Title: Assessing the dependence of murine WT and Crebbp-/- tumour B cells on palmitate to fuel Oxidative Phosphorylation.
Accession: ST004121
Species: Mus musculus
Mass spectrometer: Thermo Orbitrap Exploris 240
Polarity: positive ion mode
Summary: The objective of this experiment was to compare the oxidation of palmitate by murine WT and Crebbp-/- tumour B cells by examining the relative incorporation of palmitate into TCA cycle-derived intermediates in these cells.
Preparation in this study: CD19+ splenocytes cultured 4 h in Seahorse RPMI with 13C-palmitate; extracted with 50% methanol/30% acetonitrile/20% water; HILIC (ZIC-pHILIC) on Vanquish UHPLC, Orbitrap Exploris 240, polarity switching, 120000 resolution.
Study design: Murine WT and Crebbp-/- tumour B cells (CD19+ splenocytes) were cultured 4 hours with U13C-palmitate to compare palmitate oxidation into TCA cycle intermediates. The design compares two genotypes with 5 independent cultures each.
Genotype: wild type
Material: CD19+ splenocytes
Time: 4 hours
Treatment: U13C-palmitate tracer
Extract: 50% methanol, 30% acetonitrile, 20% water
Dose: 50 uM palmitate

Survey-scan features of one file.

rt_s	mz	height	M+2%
5	85.076	9.4e5	-
5	103.087	6.3e5	-
5	98.071	4.5e5	-
5	124.087	2.5e5	-
5	87.055	4.7e4	-
9	194.085	8.4e5	-
10	85.076	3.5e5	-
10	103.087	3.2e5	-
11	175.133	4.0e4	-
12	194.085	8.6e5	-
14	212.099	5.6e5	-
19	194.085	9.1e5	-
22	212.090	2.0e5	-
22	212.106	5.2e4	-
27	186.124	3.6e5	-
27	213.101	7.8e4	-
29	171.116	5.2e4	-
31	85.076	7.8e5	-
31	103.087	5.9e5	-
31	339.170	6.5e4	-
32	194.085	9.0e5	-
40	182.190	5.1e5	-
41	212.099	4.0e5	-
45	182.190	5.7e5	-
45	212.088	2.5e5	-
47	212.090	2.2e5	-
48	100.078	4.1e4	-
49	85.076	8.4e5	-
49	103.087	6.2e5	-
49	98.071	3.9e5	-
49	101.071	1.3e5	-
49	124.087	1.3e5	-
49	413.683	4.0e4	-
50	122.097	6.3e5	-
52	175.133	4.0e4	-
53	195.121	8.1e4	-
54	194.085	9.3e5	-
54	339.170	1.1e5	-
54	213.101	7.9e4	-
56	182.190	7.0e5	-
60	103.087	5.8e5	-
63	547.132	4.2e4	-
65	98.071	6.1e5	-
65	124.087	2.8e5	-
65	101.071	2.1e5	-
65	87.055	5.8e4	-
65	97.076	5.7e4	-
65	456.156	5.0e4	-
65	140.082	4.6e4	-
69	212.104	1.1e5	-
69	212.137	5.2e4	-
69	402.250	4.1e4	-
70	212.089	3.1e5	-
70	212.102	2.7e5	-
70	212.090	2.6e5	-
70	280.121	1.6e5	-
70	422.185	1.1e5	-
70	394.190	9.3e4	-
70	506.206	9.1e4	-
70	858.526	6.4e4	-
71	792.575	3.4e5	-
71	860.544	1.6e5	-
71	862.560	1.5e5	-
71	339.290	1.5e5	-
71	764.544	1.2e5	-
71	380.174	9.9e4	-
72	840.576	8.2e5	17
72	766.560	5.6e5	-
72	834.529	2.9e5	-
72	786.529	2.6e5	-
72	782.614	1.7e5	-
72	864.575	1.7e5	-
72	577.520	1.2e5	-
72	90.283	1.2e5	-
72	492.324	1.1e5	-
73	808.514	7.0e5	-
73	876.560	6.6e5	-
73	892.614	4.3e5	-
73	86.952	4.2e5	-
73	810.529	3.9e5	-
73	627.535	3.9e5	-
73	784.513	3.6e5	-
73	887.565	2.8e5	-
73	880.591	2.8e5	-
73	740.369	2.2e5	-
73	824.566	2.1e5	-
73	92.950	2.0e5	-
73	605.316	1.3e5	-
73	87.616	1.3e5	-
73	93.061	9.3e4	-
74	84.286	5.3e5	-
74	760.514	4.1e5	-
74	417.159	2.3e5	-
74	682.364	2.0e5	-
74	425.775	1.9e5	-
74	724.374	1.8e5	-
74	666.369	1.2e5	-
74	670.468	7.2e5	-
74	778.576	5.0e5	-
74	87.400	4.0e5	-
74	762.528	3.8e5	-
74	294.861	3.3e5	-
74	81.395	2.9e5	-
74	570.627	2.1e5	-
74	699.503	2.0e5	-
75	780.577	8.9e5	-
75	70.927	8.7e5	-
75	351.243	6.5e5	-
75	684.203	5.1e5	-
75	854.570	4.9e5	-
75	89.843	4.8e5	-
75	72.815	4.7e5	-
75	628.552	4.6e5	-
75	263.684	3.9e5	-
75	700.528	3.7e5	-
75	554.176	3.2e5	-
75	788.523	3.1e5	-
75	71.038	3.0e5	-
75	83.170	2.9e5	-
75	734.592	2.7e5	-
75	441.788	2.4e5	-
75	480.157	2.2e5	-
75	80.503	2.1e5	-
75	680.481	2.1e5	-
75	87.288	2.0e5	-
75	86.293	2.0e5	-
75	755.576	1.8e5	-
75	554.573	1.5e5	-
75	612.164	1.4e5	-
75	800.562	1.4e5	-
75	83.281	1.4e5	-
75	82.281	1.2e5	-
76	726.535	5.6e5	-
76	685.204	4.1e5	36
76	84.621	3.8e5	-
76	742.575	3.4e5	-
76	822.601	3.1e5	-
76	263.935	2.8e5	-
76	772.528	2.7e5	-
76	813.659	2.4e5	-
76	371.101	2.3e5	-
76	722.512	2.3e5	-
76	630.567	2.2e5	-
76	646.614	1.9e5	-
76	85.507	1.5e5	-
76	820.586	1.4e5	-
76	702.214	1.3e5	-
76	85.171	1.2e5	-
77	828.661	8.9e5	-
77	756.577	7.2e5	-
77	804.553	5.8e5	-
77	825.642	5.4e5	-
77	698.499	4.8e5	-
77	856.586	3.9e5	-
77	85.395	3.6e5	-
77	628.183	3.5e5	-
77	389.112	3.1e5	-
77	738.508	3.1e5	-
77	512.416	2.9e5	-
77	526.362	2.7e5	-
77	89.955	2.7e5	-
77	674.463	2.4e5	-
77	226.995	2.3e5	-
77	572.437	2.0e5	-
77	463.131	1.9e5	-
77	538.520	1.9e5	-
77	452.395	1.6e5	-
77	89.731	1.5e5	-
77	92.734	1.4e5	-
78	754.539	9.0e5	-
78	87.064	8.1e5	-
78	736.639	8.1e5	-
78	90.067	7.7e5	-
78	766.575	6.0e5	-
78	415.342	5.2e5	-
78	88.290	4.9e5	-
78	760.644	4.3e5	-
78	858.601	3.7e5	-
78	89.619	3.4e5	-
78	81.507	3.1e5	-
78	728.560	2.7e5	-
78	860.616	2.6e5	-
78	300.199	2.5e5	-
78	781.580	2.2e5	-
78	86.069	2.1e5	-
78	85.399	1.9e5	-
78	394.353	1.7e5	-
78	728.523	1.6e5	-
78	616.463	1.6e5	-
78	78.504	1.5e5	-
78	299.258	1.3e5	-
79	746.570	7.9e5	-
79	773.622	6.7e5	-
79	87.176	6.3e5	-
79	777.563	5.9e5	-
79	763.595	5.5e5	-
79	797.589	4.8e5	-
79	449.185	3.5e5	-
79	816.591	3.2e5	-
79	812.655	3.0e5	-
79	84.509	2.8e5	-
79	87.512	2.7e5	-
79	87.175	2.4e5	-
79	484.385	2.3e5	-
79	528.411	2.2e5	-
79	542.427	2.0e5	-
79	82.627	1.6e5	-
79	195.644	1.4e5	-
79	548.315	1.4e5	-
79	84.062	1.3e5	-
80	745.559	9.7e5	-
80	718.540	6.7e5	-
80	743.543	4.8e5	-
80	84.621	4.7e5	-
80	733.619	4.5e5	-
80	468.390	4.2e5	-
80	779.577	3.9e5	-
80	88.736	3.8e5	-
80	862.633	3.6e5	-
80	82.956	3.6e5	-
80	90.179	3.5e5	-
80	623.317	3.4e5	-
80	782.523	3.0e5	-
80	754.573	2.8e5	-
80	380.337	2.6e5	-
80	778.539	2.5e5	-
80	707.598	2.4e5	-
80	88.401	2.1e5	-
80	455.334	1.6e5	-
80	90.066	1.4e5	-
81	279.159	9.1e5	-
81	84.397	8.8e5	-
81	81.395	7.8e5	-
81	704.524	6.7e5	-
81	763.659	6.3e5	-
81	720.553	6.2e5	-
81	651.537	4.9e5	-
81	435.247	4.8e5	-
81	702.544	4.3e5	-
81	375.311	3.9e5	-
81	473.265	3.6e5	-
81	424.364	3.5e5	-
81	108.060	2.8e5	-
81	282.142	2.7e5	-
81	556.442	2.7e5	-
81	184.073	2.0e5	-
81	791.690	2.0e5	-
81	644.495	1.8e5	-
82	719.561	8.8e5	-
82	796.585	8.6e5	-
82	87.400	7.1e5	-
82	359.316	6.9e5	-
82	772.624	6.7e5	-
82	792.693	6.1e5	87
82	722.593	5.9e5	-
82	772.586	4.4e5	-
82	86.293	3.9e5	-
82	82.515	3.8e5	-
82	341.305	3.5e5	-
82	652.540	3.4e5	-
82	692.559	3.3e5	-
82	357.300	3.1e5	-
82	81.619	2.9e5	-
82	518.275	2.8e5	-
82	336.326	2.7e5	-
82	226.992	2.6e5	-
82	692.533	2.5e5	-
82	538.163	2.4e5	-
82	737.579	2.3e5	-
82	772.508	2.3e5	-
82	743.579	2.3e5	-
82	78.175	2.2e5	-
82	338.342	1.9e5	-
82	738.544	1.9e5	-
82	353.266	1.8e5	-
82	704.559	1.8e5	-
82	82.732	1.6e5	-
82	85.187	1.5e5	-
82	189.644	1.5e5	-
82	81.731	1.5e5	-
83	376.342	7.9e5	-
83	373.295	7.7e5	-
83	405.321	5.6e5	-
83	79.512	5.2e5	-
83	437.194	4.9e5	-
83	427.303	4.5e5	-
83	737.698	4.4e5	-
83	370.332	4.2e5	-
83	700.590	3.2e5	-
83	433.353	3.2e5	-
83	243.685	2.9e5	-
83	761.651	2.7e5	-
83	790.576	2.6e5	-
83	716.559	2.6e5	-
83	735.636	2.5e5	-
83	103.803	2.5e5	-
83	728.622	2.3e5	-
83	785.653	2.1e5	-
83	732.589	2.1e5	-
83	600.469	2.0e5	-
83	758.628	1.9e5	-
83	440.358	1.7e5	-
83	414.228	1.7e5	-
83	438.379	1.6e5	-
83	327.253	1.6e5	-
84	735.683	9.3e5	-
84	348.311	9.2e5	-
84	460.270	8.8e5	-
84	387.193	7.1e5	-
84	313.274	6.5e5	-
84	701.560	5.5e5	-
84	402.339	4.5e5	-
84	327.008	3.6e5	-
84	783.637	3.1e5	-
84	135.080	3.0e5	-
84	804.663	2.6e5	-
84	352.321	2.3e5	-
84	657.547	1.8e5	-
84	83.068	1.8e5	-
84	736.577	8.6e5	-
84	732.614	8.5e5	-
84	798.533	8.4e5	-
84	762.660	6.5e5	-
84	719.629	6.2e5	-
84	374.307	5.9e5	-
84	432.219	5.7e5	-
84	769.506	5.7e5	-
84	295.118	5.4e5	-
84	658.543	5.3e5	-
84	76.398	4.8e5	-
84	846.443	4.2e5	-
84	413.307	3.9e5	-
84	329.005	3.6e5	-
84	79.290	3.1e5	-
84	797.536	2.9e5	-
84	76.175	2.9e5	-
84	119.087	2.7e5	-
84	774.601	2.6e5	-
84	680.572	2.2e5	-
84	485.359	2.1e5	-
84	731.605	2.0e5	-
84	235.190	1.9e5	-
84	432.211	1.9e5	-
85	765.675	8.6e5	-
85	397.201	6.5e5	-
85	404.220	3.9e5	-
85	585.317	2.7e5	-
85	731.621	2.5e5	-
85	432.263	2.4e5	-
85	734.679	2.4e5	-
85	388.314	2.2e5	-
85	675.544	1.7e5	-
86	243.183	7.4e5	-
86	691.529	5.8e5	-
86	458.235	4.9e5	-
86	183.078	3.2e5	-
86	224.186	3.1e5	-
86	149.023	3.0e5	-
86	209.154	2.9e5	-
86	441.208	2.4e5	-
86	163.075	2.3e5	-
86	678.507	2.1e5	-
86	103.803	2.0e5	-
86	552.403	1.6e5	-
86	689.560	1.6e5	-
87	207.159	8.9e5	-
87	538.387	4.8e5	-
87	415.230	3.3e5	-
87	426.358	2.9e5	-
87	659.546	2.3e5	-
87	790.623	2.1e5	-
87	608.386	2.1e5	-
87	362.290	1.6e5	-
87	225.148	1.3e5	-
88	480.345	5.6e5	-
88	158.154	3.2e5	-
88	510.392	3.0e5	-
88	131.093	1.9e5	-
88	362.759	1.8e5	-
88	124.085	1.8e5	-
89	163.133	9.9e5	-
89	546.354	6.9e5	-
89	244.191	6.3e5	-
89	428.374	4.2e5	-
89	508.376	4.1e5	-
89	496.359	3.8e5	-
89	544.340	3.5e5	-
89	679.570	3.1e5	-
89	564.359	2.9e5	-
89	454.293	2.9e5	-
89	438.298	2.8e5	-
89	550.387	2.5e5	-
89	415.393	2.2e5	-
89	466.329	2.0e5	-
89	137.107	1.6e5	-
89	736.462	1.5e5	-
89	176.126	1.5e5	-
89	217.107	1.4e5	-
89	863.637	1.2e5	-
90	432.280	6.6e5	-
